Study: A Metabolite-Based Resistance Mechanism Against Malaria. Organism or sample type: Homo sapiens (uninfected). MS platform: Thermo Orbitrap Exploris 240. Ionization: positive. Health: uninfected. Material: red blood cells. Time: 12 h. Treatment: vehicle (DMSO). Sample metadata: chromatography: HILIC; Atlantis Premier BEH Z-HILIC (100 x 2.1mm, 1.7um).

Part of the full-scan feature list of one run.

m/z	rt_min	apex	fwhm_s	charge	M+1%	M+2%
103.0387	7.87	1.0e5	7	-	-	-
266.1513	7.87	8.2e4	28	-	-	-
156.0419	7.88	1.3e5	30	-	-	-
190.1434	7.88	1.1e5	11	-	-	-
116.0704	7.90	3.3e5	43	-	-	-
202.1434	7.91	1.1e5	15	-	-	-
118.0860	7.93	5.4e5	10	1	6	4
162.1153	7.93	8.7e4	9	-	-	-
210.0887	7.93	7.7e4	20	-	-	-
129.1384	7.94	8.0e4	30	-	-	-
194.1172	7.96	5.6e5	22	-	-	-
195.1225	7.96	1.9e5	6	-	-	-
189.0520	7.96	1.7e5	21	-	-	-
72.0806	7.98	3.0e5	14	-	-	-
198.0636	7.98	6.9e4	27	-	-	-
264.8441	7.98	6.9e4	23	-	-	-
166.0859	7.99	1.0e5	21	-	-	-
184.1805	8.04	2.1e5	32	-	-	-
146.1173	8.04	9.0e4	31	-	-	-
258.8990	8.05	9.0e4	21	-	-	-
214.1047	8.07	7.9e4	14	-	-	-
231.1700	8.07	6.8e4	21	-	-	-
306.1511	8.08	9.2e4	19	-	-	-
270.0847	8.08	9.0e4	6	-	-	-
130.1588	8.10	3.2e5	33	-	-	-
181.9880	8.10	6.3e4	31	-	-	-
293.0629	8.11	5.2e5	6	1	8	7
324.0774	8.11	2.2e5	8	1	13	-
260.1060	8.13	1.7e5	12	1	13	-
72.0807	8.15	3.0e5	12	-	-	-
256.1751	8.15	1.0e5	31	-	-	-
219.0262	8.15	8.3e4	12	-	-	-
186.9807	8.16	1.2e5	30	-	-	-
182.0575	8.19	1.7e5	12	-	-	-
198.0524	8.19	1.1e5	11	-	-	-
616.1754	8.19	6.6e4	32	-	-	-
214.0837	8.21	3.9e5	8	1	7	8
184.9852	8.21	3.1e5	29	1	6	-
88.0755	8.21	2.7e5	32	1	5	-
198.1097	8.21	2.6e5	6	1	10	-
368.2192	8.21	2.3e5	29	-	-	-
176.1318	8.21	9.0e4	9	-	-	-
176.1224	8.21	8.2e4	6	-	-	-
284.2063	8.21	6.6e4	20	-	-	-
115.1227	8.22	3.8e5	27	1	8	-
72.0807	8.22	3.1e5	8	-	-	-
185.9831	8.22	1.4e5	31	-	-	-
156.1493	8.22	9.1e4	27	-	-	-
144.1381	8.22	7.2e4	32	-	-	-
147.1683	8.24	1.2e5	29	-	-	-
117.1384	8.24	1.2e5	30	-	-	-
247.1083	8.24	1.1e5	9	-	-	-
145.1697	8.24	7.6e4	31	-	-	-
89.1071	8.24	7.0e4	20	-	-	-
240.1802	8.24	6.9e4	22	-	-	-
103.1227	8.24	6.5e4	29	-	-	-
195.1226	8.25	2.4e5	23	-	-	-
64.0156	8.25	2.3e5	23	-	-	-
217.1043	8.25	9.3e4	17	-	-	-
344.2274	8.25	6.3e4	32	-	-	-
194.1172	8.27	5.5e5	11	-	-	-
75.0996	8.27	5.1e5	19	-	-	-
115.1228	8.27	4.4e5	4	-	-	-
112.8955	8.27	2.8e5	4	-	-	-
375.3212	8.27	1.7e5	4	1	22	-
114.0911	8.27	1.6e5	32	-	-	-
96.9216	8.27	1.2e5	5	-	-	-
143.1540	8.27	1.2e5	32	-	-	-
157.1333	8.27	1.0e5	31	-	-	-
262.1282	8.28	3.3e5	5	1	14	-
160.0966	8.28	3.1e5	6	1	6	-
239.1486	8.28	2.4e5	31	-	-	-
168.0686	8.28	2.4e5	4	-	-	-
182.1648	8.28	1.7e5	31	1	12	-
90.0911	8.28	1.2e5	40	-	-	-
204.1227	8.28	1.2e5	11	-	-	-
188.1278	8.28	1.1e5	32	-	-	-
122.0810	8.28	1.0e5	4	-	-	-
300.2012	8.28	9.5e4	32	1	16	-
116.1068	8.28	8.5e4	32	-	-	-
97.0758	8.28	8.4e4	32	-	-	-
228.1955	8.28	7.4e4	29	-	-	-
287.0803	8.28	7.3e4	31	-	-	-
273.1383	8.28	7.1e4	16	-	-	-
189.1231	8.28	7.1e4	4	-	-	-
166.0859	8.30	8.3e4	23	-	-	-
170.1173	8.30	7.0e4	26	-	-	-
180.0864	8.32	8.0e4	7	-	-	-
386.1460	8.32	6.9e4	5	-	-	-
340.0467	8.33	1.4e5	6	-	-	-
552.0593	8.33	8.9e4	5	-	-	-
336.0527	8.33	8.0e4	6	-	-	-
717.0598	8.35	4.8e5	6	1	5	41
709.0717	8.35	4.8e5	6	1	8	-
285.0466	8.35	2.4e5	6	-	-	-
338.0498	8.35	1.7e5	6	-	-	-
177.0432	8.35	1.6e5	6	-	-	-
287.0437	8.35	1.5e5	6	-	-	-
283.0496	8.35	1.4e5	6	-	-	-
179.0403	8.35	1.3e5	6	-	-	-
